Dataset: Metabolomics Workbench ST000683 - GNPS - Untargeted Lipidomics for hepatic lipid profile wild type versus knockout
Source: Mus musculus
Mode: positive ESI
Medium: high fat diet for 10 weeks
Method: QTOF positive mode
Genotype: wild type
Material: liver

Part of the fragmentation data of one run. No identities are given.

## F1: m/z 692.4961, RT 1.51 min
133.086 2
177.115 2
184.072 9
305.244 4
397.205 2
459.245 4
518.323 36
519.325 2
535.317 2
568.346 2
573.153 2
577.519 8
631.179 1
632.174 22
632.247 2
632.269 4
634.176 1
634.373 2
674.410 2
675.212 2
675.473 14
692.492 100

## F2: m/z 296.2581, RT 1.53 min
121.028 3
149.023 100
205.086 20
279.159 22
296.260 6

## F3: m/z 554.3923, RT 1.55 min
104.108 3
184.073 14
478.331 9
496.340 100
554.392 14

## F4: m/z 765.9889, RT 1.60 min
459.250 20
460.256 2
518.321 100
519.326 12
765.987 22

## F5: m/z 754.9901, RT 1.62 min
104.108 6
184.073 8
313.270 2
367.192 2
386.057 1
459.244 8
459.268 3
460.259 2
478.332 10
479.325 2
496.341 60
497.343 6
507.322 3
510.359 2
518.321 73
519.331 8
754.992 100

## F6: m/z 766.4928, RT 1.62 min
104.108 3
459.251 26
460.252 11
496.348 3
518.321 100
519.325 48
520.336 6
625.516 2
766.496 59

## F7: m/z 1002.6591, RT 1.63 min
104.108 1
184.075 1
478.326 1
496.338 7
497.347 1
510.359 1
518.322 4
616.176 3
674.229 1
754.996 1
755.491 1
991.673 14
992.679 4
999.456 1
1002.658 100

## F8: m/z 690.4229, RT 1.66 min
104.107 10
184.073 5
203.008 3
262.082 4
398.188 3
459.248 8
496.765 2
518.324 22
519.322 2
526.303 100
526.805 22
534.285 7
575.501 4
577.158 9
630.189 7
633.191 4
636.235 5
670.270 3
690.421 96

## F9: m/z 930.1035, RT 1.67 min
104.108 4
459.251 14
460.256 2
476.273 3
477.272 3
496.343 4
518.321 77
519.322 10
534.301 2
602.283 2
617.181 6
618.190 6
675.232 3
701.364 2
757.410 5
765.982 100
766.482 57
870.524 14
910.549 4
924.553 3
930.104 90

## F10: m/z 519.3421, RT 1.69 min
104.108 10
105.111 3
146.982 5
314.277 8
416.227 2
459.249 18
460.252 100

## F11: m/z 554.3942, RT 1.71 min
104.108 3
184.074 12
478.330 8
496.341 100
554.394 14

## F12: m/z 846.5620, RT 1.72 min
459.248 5
518.322 100
573.487 2
575.502 3

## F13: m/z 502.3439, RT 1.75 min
104.109 3
161.019 2
313.274 3
339.288 7
361.274 8
379.294 2
399.251 3
405.362 2
441.239 10
443.275 34
457.807 1
459.249 51
485.308 2
485.339 1
485.367 2
502.346 100

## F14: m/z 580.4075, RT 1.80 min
184.073 11
504.345 7
522.357 100
580.409 21

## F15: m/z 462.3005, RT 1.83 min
147.060 2
207.050 2
239.054 3
282.176 2
299.255 2
341.019 4
341.041 4
343.196 100
344.198 17
402.168 4
402.195 6
402.234 20
403.219 4
403.289 3
427.297 4
427.315 6
445.113 3
445.137 3
445.192 7
445.229 13
445.278 6
462.301 60

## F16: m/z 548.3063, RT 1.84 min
86.097 2
104.108 3
125.000 3
162.956 4
184.074 100
489.239 40
530.361 8
531.276 6

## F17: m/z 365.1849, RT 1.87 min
59.062 1
84.084 1
95.089 1
102.090 1
149.030 3
153.068 1
181.128 1
201.079 1
222.127 1
247.096 1
278.194 2
279.159 2
281.201 2
282.139 1
282.172 4
303.198 2
304.218 1
305.219 20
305.271 2
320.299 8
347.171 4
365.187 100

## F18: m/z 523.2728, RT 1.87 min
86.097 3
104.108 20
105.111 6
125.000 5
184.073 100
185.076 28
340.295 6
446.281 3
505.350 60
521.693 4

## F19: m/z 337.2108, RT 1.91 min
59.062 100
89.060 5
90.061 3
110.977 3
133.087 4
136.988 2
151.096 17
152.100 12
153.024 2
165.021 3
170.995 4
182.995 2
185.006 7
195.062 3
211.028 3
279.096 3
319.195 60
320.152 2
320.287 15
337.213 70

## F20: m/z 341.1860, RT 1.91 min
59.061 1
82.071 1
95.087 1
102.093 2
137.043 1
138.087 1
152.068 1
167.084 2
198.154 1
229.036 1
247.051 2
247.060 1
281.189 1
305.282 1
323.190 1
324.211 1
341.185 100

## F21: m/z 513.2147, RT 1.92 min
104.107 2
105.111 2
184.070 9
185.076 4
186.079 6
453.298 8
455.701 3
457.148 100
495.358 11
513.213 36

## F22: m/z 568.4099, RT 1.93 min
104.107 2
184.073 12
492.345 7
510.356 100
568.409 14

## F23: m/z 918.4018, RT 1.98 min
59.062 2
510.351 27
521.141 3
594.171 8
638.161 70
656.165 3
918.400 100

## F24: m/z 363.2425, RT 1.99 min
139.050 3
149.024 7
238.152 4
242.971 3
247.153 3
251.046 23
280.158 2
280.213 3
301.215 2
303.154 2
303.215 100
304.211 4
305.206 4
328.259 9
346.275 5

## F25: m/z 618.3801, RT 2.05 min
88.112 22
119.084 1
531.276 2
559.168 2
618.378 100

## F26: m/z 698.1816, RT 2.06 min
498.147 3
521.141 14
531.273 2
548.312 4
579.169 2
580.368 4
594.173 20
638.155 100
656.175 3
698.180 59

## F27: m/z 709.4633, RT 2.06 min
59.062 3
104.106 3
178.122 27
179.123 11
282.277 7
282.294 2
283.283 6
283.299 2
300.299 12
301.139 24
301.284 2
301.307 7
431.313 100
510.345 14
532.339 10
533.346 5
608.320 7
608.334 8
649.163 21
649.266 5
650.133 19
709.470 94

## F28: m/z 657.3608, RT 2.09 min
85.080 2
125.108 2
126.103 1
127.099 43
279.168 1
302.292 2
377.239 2
553.355 2
557.162 2
597.231 2
616.179 54
657.365 100

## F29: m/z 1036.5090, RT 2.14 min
119.085 4
307.121 2
397.202 6
411.179 3
531.275 100
548.301 46
1036.513 46

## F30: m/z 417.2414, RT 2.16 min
57.072 2
69.072 2
88.116 2
119.081 2
121.069 3
145.105 8
193.116 6
247.233 5
271.238 5
277.249 5
297.196 2
319.274 11
334.183 8
339.230 4
339.293 6
353.321 6
357.210 12
381.311 11
399.328 66
400.309 10
417.242 100

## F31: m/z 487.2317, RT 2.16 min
149.034 2
151.051 6
217.097 10
235.111 23
281.073 15
281.102 1
404.267 1
405.289 1
427.214 20
427.294 2
431.182 2
444.252 1
444.269 2
451.189 1
470.329 1
487.237 100

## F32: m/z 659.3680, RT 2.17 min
87.056 9
127.097 5
128.083 4
129.101 41
129.137 4
171.149 2
345.202 3
345.219 3
352.231 5
353.235 3
403.269 3
459.275 5
460.304 2
476.336 3
599.249 3
599.277 2
599.316 2
618.190 12
623.429 2
642.403 7
657.292 2
659.372 100

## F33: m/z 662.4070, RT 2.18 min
130.097 10
131.100 4
132.113 5
132.138 100
184.073 60
259.165 3
286.311 4
301.209 4
345.208 35
346.214 35
525.280 8
532.271 7
602.388 4
602.449 28
602.475 4
604.360 3
617.179 3
644.360 4
645.346 8

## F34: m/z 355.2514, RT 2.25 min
245.227 3
263.237 5
295.196 100
337.276 5

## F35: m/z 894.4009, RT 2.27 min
521.141 4
594.169 10
638.160 79
656.167 5
894.401 100

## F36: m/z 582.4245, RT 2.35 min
104.108 2
184.073 11
506.362 8
524.372 100
582.427 13

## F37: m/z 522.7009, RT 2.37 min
59.063 4
86.098 6
104.108 17
125.002 4
136.930 6
184.071 100
240.096 6
339.287 8
459.180 4
459.230 35
477.208 5
477.252 4
491.788 12
491.825 12
492.297 12
500.812 20
501.306 12
504.342 20
504.360 17
506.362 24
507.377 6
520.263 4

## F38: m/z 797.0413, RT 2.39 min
104.108 6
184.073 6
487.281 13
488.277 3
506.358 7
524.370 72
525.380 11
546.355 100
547.358 14
797.035 82

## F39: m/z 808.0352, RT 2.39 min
487.283 18
488.283 3
546.355 100
547.358 16
808.036 21

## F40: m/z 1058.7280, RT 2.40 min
506.367 1
524.373 5
525.379 1
538.391 1
546.351 3
797.052 1
1047.739 12
1048.747 3
1055.842 1
1058.723 100

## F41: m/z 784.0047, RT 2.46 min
104.106 2
184.073 7
506.360 6
524.371 100
525.376 15
543.347 4
784.004 26

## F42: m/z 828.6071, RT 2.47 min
487.281 12
546.355 100
828.596 72

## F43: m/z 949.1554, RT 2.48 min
104.106 4
487.278 10
524.376 5
543.352 2
543.850 5
546.355 61
547.357 14
562.340 2
785.432 6
786.438 2
808.030 100
808.096 3
808.533 67
808.578 3
809.022 3
932.783 2
949.160 54

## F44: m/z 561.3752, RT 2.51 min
59.062 7
86.101 1
101.105 1
420.738 2
441.146 1
459.212 7
478.324 2
487.268 2
487.295 5
501.118 1
501.272 2
503.247 2
503.274 2
520.269 16
561.376 100

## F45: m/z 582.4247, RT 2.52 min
104.107 2
184.073 10
506.362 8
524.372 100
582.426 13

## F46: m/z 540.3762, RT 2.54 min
59.063 7
89.058 10
133.083 15
177.111 10
221.139 3
239.154 4
283.174 2
285.278 4
327.202 48
329.303 2
341.301 11
372.967 2
420.185 2
457.413 3
464.315 10
467.259 2
479.215 4
480.207 3
482.325 40
523.379 6
523.421 59
540.380 100

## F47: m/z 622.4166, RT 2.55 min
104.108 5
165.091 19
184.073 100
236.983 3
318.123 3
351.215 4
429.380 15
447.219 8
459.223 7
503.247 7
506.289 10
506.309 6
562.319 19
562.360 5
563.309 8
592.328 5
605.411 14

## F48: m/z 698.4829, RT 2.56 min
184.073 6
506.362 6
524.373 100
526.187 3
581.247 4
582.247 17
637.307 6
638.159 8
638.312 61
698.485 69

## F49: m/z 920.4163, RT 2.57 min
521.143 4
546.359 3
594.168 7
637.309 2
638.160 63
656.160 2
656.188 2
920.417 100

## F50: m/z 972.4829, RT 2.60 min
581.240 15
582.249 2
637.307 100
638.309 20
654.332 30
655.338 5
972.480 24

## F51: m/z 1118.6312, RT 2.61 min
341.305 8
421.273 2
464.317 10
482.324 69
1118.619 100

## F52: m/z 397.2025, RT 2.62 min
69.035 2
83.050 1
88.114 1
107.084 2
117.073 1
119.085 44
129.053 1
133.066 6
135.080 4
149.097 1
173.093 2
199.108 2
207.097 1
263.128 20
296.188 1
315.225 2
337.207 3
337.289 5
379.336 1
380.184 1
380.314 1
397.203 100

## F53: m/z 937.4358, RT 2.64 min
301.141 37
659.289 100
937.443 97

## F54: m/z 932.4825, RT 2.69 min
581.242 13
637.305 100
654.333 47
932.483 12

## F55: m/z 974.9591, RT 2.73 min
339.203 7
581.230 7
616.196 8
617.187 9
618.185 6
637.308 100
638.289 12
654.325 13
655.343 22
659.289 42
659.310 20
660.285 21
660.317 8
696.369 10
704.511 5
913.771 6
915.363 10
915.401 10
915.496 13
943.885 6
944.822 7
974.954 65

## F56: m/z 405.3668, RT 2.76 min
59.063 23
84.082 7
103.082 4
109.106 3
127.099 20
295.193 12
320.238 4
322.212 32
322.248 6
345.086 8
345.212 12
347.222 15
363.242 4
369.236 9
370.256 4
370.294 5
370.332 4
387.258 7
387.288 5
388.319 7
388.335 3
405.361 100

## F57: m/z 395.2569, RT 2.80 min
105.077 1
117.102 3
133.069 1
166.101 2
195.139 1
209.090 3
305.202 3
321.209 21
337.222 2
377.349 2
395.261 100

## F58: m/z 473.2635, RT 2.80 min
59.063 16
123.045 1
143.156 2
145.111 1
293.219 2
335.243 2
342.362 1
342.379 1
413.265 14
413.300 2
415.287 1
415.353 3
456.370 8
473.266 100

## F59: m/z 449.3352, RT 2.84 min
59.063 37
71.060 1
95.086 1
348.227 8
366.237 7
396.302 3
431.310 1
431.373 3
449.338 100

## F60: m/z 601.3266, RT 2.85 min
71.063 29
89.055 3
101.107 1
323.240 5
415.265 6
542.913 2
543.321 2
601.333 100
